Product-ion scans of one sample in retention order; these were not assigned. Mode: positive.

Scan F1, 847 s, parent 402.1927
100.041  17%, 105.069  22%, 115.052  14%, 119.084  15%, 126.017  100%
129.070  23%, 141.070  36%, 142.074  21%, 143.082  20%, 153.069  14%
155.086  14%, 156.092  28%, 167.084  22%, 199.147  17%

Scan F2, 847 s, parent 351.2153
108.051  10%, 135.046  13%, 148.084  15%, 156.091  17%, 165.072  10%
169.111  23%, 173.006  5%, 200.797  9%, 211.137  7%, 213.123  21%
221.178  7%, 279.152  100%, 280.160  12%, 351.220  10%

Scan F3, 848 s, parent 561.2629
100.038  17%, 103.051  12%, 105.068  12%, 107.087  11%, 115.054  28%
116.052  12%, 126.017  49%, 130.059  18%, 142.065  100%, 143.071  39%
144.079  26%, 156.082  19%, 158.061  32%, 511.149  16%

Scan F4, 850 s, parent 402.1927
105.071  25%, 112.040  35%, 126.018  100%, 127.020  30%, 129.066  13%
131.086  12%, 133.105  12%, 141.068  42%, 142.078  41%, 143.085  24%
156.094  15%, 157.097  26%, 167.082  15%, 171.119  17%

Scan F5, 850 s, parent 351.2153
105.070  15%, 115.054  11%, 121.068  4%, 123.009  8%, 127.054  7%
135.122  8%, 145.103  4%, 154.071  7%, 185.116  4%, 193.169  4%
231.116  4%, 279.156  100%, 280.164  6%, 351.213  20%

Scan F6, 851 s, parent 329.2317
107.085  31%, 109.066  100%, 109.099  47%, 117.066  32%, 127.071  34%
135.078  39%, 136.083  28%, 137.089  37%, 139.072  92%, 151.070  88%
153.087  31%, 154.093  28%, 165.090  26%, 203.136  68%

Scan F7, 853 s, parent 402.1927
112.037  20%, 119.088  17%, 126.018  100%, 128.061  23%, 141.070  20%
142.077  28%, 143.084  19%, 155.082  16%, 156.093  45%, 157.099  17%
165.069  24%, 167.086  14%, 171.118  16%, 197.131  15%

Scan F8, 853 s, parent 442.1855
103.054  17%, 109.059  14%, 122.018  15%, 139.088  11%, 269.151  33%
287.169  14%, 299.160  24%, 317.172  100%, 318.174  14%, 354.169  18%
366.170  12%, 382.158  24%, 394.157  13%, 395.173  11%

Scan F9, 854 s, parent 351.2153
109.080  4%, 118.061  9%, 122.985  7%, 140.064  10%, 145.067  5%
152.067  3%, 158.100  8%, 175.074  9%, 177.023  10%, 217.040  7%
270.034  3%, 279.157  100%, 280.164  25%, 351.214  19%

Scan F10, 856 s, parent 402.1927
119.086  16%, 126.018  100%, 128.062  20%, 129.070  18%, 141.070  25%
142.076  32%, 143.084  23%, 145.102  21%, 155.085  15%, 156.092  29%
167.082  21%, 171.117  16%, 197.129  26%, 199.148  16%

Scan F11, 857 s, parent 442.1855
105.070  32%, 121.013  45%, 129.072  53%, 150.002  25%, 162.097  27%
169.092  22%, 269.157  24%, 299.161  82%, 317.169  100%, 318.178  87%
396.170  22%, 412.173  21%, 424.177  45%, 442.187  72%

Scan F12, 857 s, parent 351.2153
101.971  28%, 118.017  8%, 165.085  22%, 169.097  11%, 171.112  6%
203.124  29%, 203.787  6%, 223.087  9%, 231.124  10%, 279.155  100%
280.157  13%, 292.077  10%, 315.137  8%, 317.162  10%

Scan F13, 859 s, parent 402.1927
100.043  23%, 112.039  32%, 119.086  30%, 126.018  100%, 128.061  27%
131.085  20%, 141.072  25%, 142.078  32%, 143.085  25%, 156.096  28%
165.068  29%, 171.114  21%, 173.129  20%, 199.142  23%

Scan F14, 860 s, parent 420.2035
105.068  25%, 109.062  16%, 121.062  17%, 126.018  100%, 131.083  41%
142.079  17%, 143.086  16%, 145.100  21%, 152.033  16%, 155.081  23%
157.094  21%, 160.080  18%, 167.085  24%, 168.090  15%

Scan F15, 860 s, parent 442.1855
126.017  67%, 129.069  31%, 141.071  45%, 154.077  38%, 158.061  32%
164.098  38%, 180.093  38%, 193.095  32%, 237.146  34%, 250.087  37%
287.158  31%, 317.169  100%, 425.169  40%, 442.190  67%

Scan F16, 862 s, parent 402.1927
100.039  31%, 105.069  19%, 112.042  20%, 115.056  19%, 126.019  100%
129.071  18%, 141.067  22%, 142.078  30%, 143.086  36%, 155.088  18%
156.092  35%, 157.098  18%, 182.109  28%, 193.097  22%

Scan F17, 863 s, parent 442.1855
109.062  69%, 119.081  57%, 122.058  53%, 126.017  100%, 131.085  62%
147.077  67%, 186.089  69%, 214.153  82%, 219.131  73%, 262.119  68%
287.151  70%, 317.178  78%, 318.177  51%, 319.169  97%

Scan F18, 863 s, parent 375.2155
109.068  35%, 135.014  10%, 143.095  15%, 168.995  12%, 177.084  14%
208.099  11%, 249.139  46%, 275.177  15%, 276.163  17%, 285.136  10%
303.155  22%, 357.204  23%, 358.212  37%, 375.218  100%

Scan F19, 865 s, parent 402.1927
105.068  30%, 126.018  100%, 129.068  37%, 141.066  28%, 142.077  18%
143.084  21%, 156.096  35%, 157.100  38%, 165.066  32%, 166.069  17%
169.100  18%, 180.089  20%, 191.082  18%, 264.102  19%

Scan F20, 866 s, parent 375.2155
129.069  6%, 147.077  10%, 165.054  14%, 192.072  8%, 194.055  5%
275.165  5%, 286.139  5%, 303.158  43%, 304.158  13%, 305.152  7%
314.124  7%, 357.202  21%, 358.211  22%, 375.215  100%

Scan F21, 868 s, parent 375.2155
112.041  25%, 112.078  10%, 155.030  8%, 165.099  9%, 177.086  8%
214.069  10%, 220.111  17%, 248.071  11%, 270.108  8%, 275.159  19%
303.159  34%, 357.202  15%, 358.192  9%, 375.217  100%

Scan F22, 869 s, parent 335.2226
105.067  77%, 107.048  48%, 109.063  100%, 116.060  45%, 119.086  45%
123.085  47%, 128.068  37%, 129.070  40%, 131.087  45%, 141.076  53%
147.114  50%, 161.129  52%, 171.111  53%, 178.079  41%

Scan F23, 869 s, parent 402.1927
105.070  36%, 126.019  100%, 128.058  55%, 129.070  35%, 142.077  48%
143.081  62%, 156.088  47%, 157.091  36%, 166.067  28%, 167.085  28%
179.085  50%, 181.062  27%, 199.151  27%, 237.107  27%

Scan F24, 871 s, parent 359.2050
110.070  89%, 115.055  47%, 125.092  40%, 125.974  54%, 141.992  42%
157.093  21%, 163.071  15%, 165.086  20%, 166.804  34%, 177.093  100%
178.094  72%, 195.095  47%, 205.129  52%, 284.030  18%

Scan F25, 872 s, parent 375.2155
105.068  51%, 114.950  62%, 121.026  58%, 123.042  55%, 137.047  30%
164.029  33%, 176.079  13%, 178.074  43%, 181.131  96%, 227.051  26%
227.947  39%, 260.116  15%, 304.161  36%, 357.195  100%

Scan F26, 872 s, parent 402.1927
112.028  20%, 115.052  30%, 126.019  100%, 128.069  26%, 131.086  22%
139.001  16%, 141.069  27%, 142.074  29%, 156.091  44%, 166.081  23%
167.081  45%, 169.104  23%, 193.102  16%, 195.113  20%

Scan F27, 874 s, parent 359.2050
109.067  10%, 111.080  20%, 121.068  9%, 123.064  13%, 143.022  10%
151.073  21%, 165.088  27%, 166.098  10%, 167.110  9%, 177.087  100%
178.097  67%, 205.084  20%, 225.122  30%, 329.223  16%

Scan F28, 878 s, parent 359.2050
107.088  29%, 109.067  100%, 121.098  24%, 126.978  21%, 134.920  20%
137.057  68%, 140.056  53%, 141.049  26%, 157.108  35%, 165.085  37%
177.086  85%, 179.088  24%, 181.125  77%, 223.104  28%

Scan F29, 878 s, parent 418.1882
103.052  15%, 105.070  26%, 126.018  100%, 129.067  17%, 131.082  27%
142.076  21%, 145.100  31%, 155.083  31%, 156.094  20%, 171.116  20%
173.093  15%, 180.090  26%, 194.106  14%, 206.105  16%

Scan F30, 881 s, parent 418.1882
100.038  63%, 105.067  78%, 107.087  59%, 126.017  100%, 129.067  86%
133.059  58%, 145.093  66%, 155.081  40%, 167.084  42%, 180.088  73%
181.097  62%, 236.124  49%, 256.096  43%, 265.073  40%

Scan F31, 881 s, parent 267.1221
105.076  39%, 106.071  31%, 109.079  52%, 118.075  44%, 125.160  18%
128.066  16%, 140.976  96%, 141.067  65%, 144.085  54%, 152.061  48%
154.082  100%, 163.963  24%, 175.105  16%, 229.046  55%

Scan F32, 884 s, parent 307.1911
105.069  89%, 109.067  100%, 114.095  48%, 119.084  38%, 142.079  68%
147.114  81%, 155.084  41%, 160.090  65%, 166.082  40%, 174.099  39%
185.134  97%, 193.094  35%, 210.143  32%, 283.960  35%

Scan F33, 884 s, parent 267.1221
109.099  27%, 113.975  65%, 115.049  16%, 116.063  19%, 117.072  46%
123.077  21%, 125.096  100%, 128.064  27%, 152.059  28%, 159.112  34%
181.994  35%, 185.117  18%, 190.963  39%, 232.027  25%

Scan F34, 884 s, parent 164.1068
103.055  42%, 103.137  7%, 104.139  5%, 105.072  63%, 105.991  23%
106.067  100%, 106.141  6%, 106.907  8%, 121.072  42%, 151.063  67%
151.116  13%

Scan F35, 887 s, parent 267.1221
105.073  28%, 109.104  67%, 117.076  7%, 119.073  39%, 128.061  100%
128.168  12%, 135.996  17%, 138.082  22%, 138.107  10%, 141.070  38%
180.001  29%, 184.087  17%, 202.094  19%, 251.123  8%

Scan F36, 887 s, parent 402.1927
111.042  58%, 119.084  59%, 126.017  100%, 130.075  42%, 142.073  66%
143.082  70%, 153.066  43%, 155.086  42%, 156.091  40%, 157.097  43%
181.099  63%, 184.123  68%, 230.099  69%, 360.135  39%

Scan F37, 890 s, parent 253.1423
105.065  38%, 107.850  4%, 110.079  100%, 115.057  27%, 119.051  16%
120.974  47%, 121.078  77%, 128.065  13%, 140.056  4%, 154.076  50%
162.060  4%, 169.107  46%, 183.174  4%, 229.741  4%

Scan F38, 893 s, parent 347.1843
125.047  23%, 131.081  18%, 135.996  23%, 137.052  21%, 154.989  14%
162.066  29%, 185.103  19%, 197.133  15%, 230.075  34%, 285.189  21%
329.170  100%, 329.965  14%, 333.203  16%, 347.183  29%

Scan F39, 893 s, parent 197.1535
102.044  52%, 107.055  29%, 108.082  40%, 109.038  7%, 115.057  33%
129.073  100%, 137.178  6%, 141.067  67%, 144.085  7%, 156.147  7%
159.868  7%, 168.119  15%, 172.988  13%

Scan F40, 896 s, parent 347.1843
145.076  9%, 156.097  12%, 157.092  12%, 166.030  16%, 242.146  12%
259.073  11%, 272.161  8%, 287.124  29%, 329.169  40%, 330.178  54%
332.189  10%, 333.219  5%, 338.896  6%, 347.182  100%

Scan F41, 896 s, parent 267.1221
105.075  49%, 107.086  22%, 116.063  33%, 118.066  75%, 125.095  23%
135.112  45%, 138.986  40%, 157.090  58%, 157.920  28%, 161.984  54%
165.096  51%, 198.154  29%, 206.920  19%, 207.094  100%

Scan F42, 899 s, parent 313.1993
113.067  13%, 114.961  51%, 122.984  66%, 139.077  22%, 141.073  13%
151.027  13%, 155.079  17%, 165.086  100%, 166.087  41%, 167.061  10%
169.077  64%, 184.150  22%, 195.084  18%, 196.148  17%

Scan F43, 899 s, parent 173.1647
110.990  10%, 122.064  25%, 125.123  4%, 130.061  36%, 130.161  100%
131.164  13%, 134.049  16%, 146.056  4%

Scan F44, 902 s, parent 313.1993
105.065  70%, 105.091  25%, 111.067  58%, 112.068  86%, 130.920  23%
147.145  26%, 160.029  43%, 165.089  37%, 167.059  100%, 169.072  20%
191.990  45%, 219.121  34%, 223.105  30%, 232.069  40%

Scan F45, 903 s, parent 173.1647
105.080  26%, 123.140  20%, 131.165  100%, 136.878  23%, 138.019  19%
143.181  20%, 163.066  23%

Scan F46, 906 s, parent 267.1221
105.064  50%, 107.046  15%, 108.106  19%, 110.010  100%, 114.941  19%
125.095  92%, 130.067  21%, 130.994  11%, 139.039  50%, 159.121  66%
165.066  24%, 167.055  13%, 178.077  41%, 241.103  41%

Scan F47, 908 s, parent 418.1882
105.073  25%, 109.064  18%, 112.039  22%, 126.018  100%, 127.023  12%
138.051  13%, 145.093  26%, 157.098  18%, 164.169  28%, 165.072  11%
177.085  17%, 194.101  11%, 213.124  17%, 284.096  17%

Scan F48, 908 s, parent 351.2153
109.100  62%, 137.104  47%, 146.002  38%, 152.999  39%, 154.077  39%
222.926  30%, 235.044  67%, 243.097  59%, 248.073  52%, 261.139  38%
279.162  100%, 315.200  63%, 334.218  40%, 351.218  45%

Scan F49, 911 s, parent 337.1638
105.070  40%, 110.064  45%, 111.079  52%, 117.068  38%, 120.086  18%
141.071  50%, 142.074  47%, 145.101  29%, 153.087  69%, 154.091  40%
167.087  25%, 259.173  27%, 277.141  100%, 279.065  22%

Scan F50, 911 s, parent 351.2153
130.964  55%, 137.003  28%, 141.059  31%, 147.075  58%, 150.012  48%
156.962  69%, 164.997  49%, 172.113  42%, 213.916  100%, 274.127  45%
295.197  30%, 315.229  36%, 333.204  81%, 334.192  64%

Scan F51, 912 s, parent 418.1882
111.040  55%, 112.037  67%, 119.088  61%, 126.017  100%, 126.055  51%
148.047  53%, 156.090  85%, 163.117  52%, 166.077  78%, 171.114  56%
180.064  78%, 184.115  62%, 227.085  91%, 354.170  66%

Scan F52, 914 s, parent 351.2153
113.960  87%, 125.097  52%, 127.071  38%, 133.096  24%, 135.115  100%
137.050  33%, 141.092  36%, 147.024  29%, 161.987  37%, 246.173  86%
261.160  49%, 279.157  35%, 280.163  40%, 285.149  29%

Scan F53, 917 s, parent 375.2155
111.080  9%, 117.073  8%, 131.071  16%, 143.072  14%, 153.067  22%
163.070  26%, 187.118  32%, 188.107  32%, 194.104  11%, 247.170  21%
284.056  18%, 357.207  23%, 358.190  15%, 375.218  100%

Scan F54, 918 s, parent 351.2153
105.067  19%, 107.086  21%, 109.065  23%, 121.061  13%, 130.060  19%
147.121  22%, 159.046  25%, 166.113  22%, 177.081  42%, 235.099  14%
261.130  46%, 279.159  100%, 280.165  16%, 334.196  16%

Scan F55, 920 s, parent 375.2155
109.067  93%, 124.112  37%, 133.061  67%, 163.067  67%, 181.126  59%
183.101  42%, 221.106  63%, 238.144  34%, 243.081  88%, 255.133  76%
289.764  36%, 303.161  100%, 333.205  60%, 375.217  80%

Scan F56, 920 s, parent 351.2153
123.077  29%, 145.067  27%, 146.037  100%, 151.000  26%, 194.087  43%
199.060  29%, 233.111  31%, 261.154  33%, 279.173  32%, 280.165  46%
286.103  53%, 333.207  48%, 334.035  31%, 335.213  38%

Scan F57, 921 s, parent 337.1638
107.084  52%, 109.096  45%, 123.075  60%, 131.050  44%, 135.118  37%
148.998  80%, 153.091  100%, 154.088  32%, 156.089  34%, 180.094  60%
185.092  31%, 195.080  38%, 222.160  50%, 241.089  28%

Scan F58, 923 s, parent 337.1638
104.062  34%, 105.067  42%, 107.082  41%, 111.042  23%, 111.085  48%
121.066  23%, 121.100  33%, 128.059  40%, 129.070  55%, 135.086  35%
153.092  78%, 153.125  100%, 192.095  33%, 195.138  24%

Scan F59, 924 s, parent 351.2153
105.068  98%, 107.017  41%, 109.063  80%, 109.090  34%, 120.080  41%
123.075  96%, 151.073  55%, 153.094  48%, 179.083  79%, 183.098  72%
254.096  33%, 279.159  100%, 280.163  52%, 333.206  46%

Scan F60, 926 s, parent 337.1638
105.069  20%, 111.078  21%, 112.082  14%, 113.963  16%, 114.050  19%
142.072  16%, 143.080  14%, 153.091  100%, 167.076  24%, 183.076  15%
184.998  19%, 195.139  22%, 277.141  32%, 337.163  27%

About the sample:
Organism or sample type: Salinispora
Instrument: 6520 Quadrupole Time-of-Flight LC/MS
Data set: Molecular networking and pattern-based genome mining improves discovery of biosynthetic gene clusters and their products from Salinispora
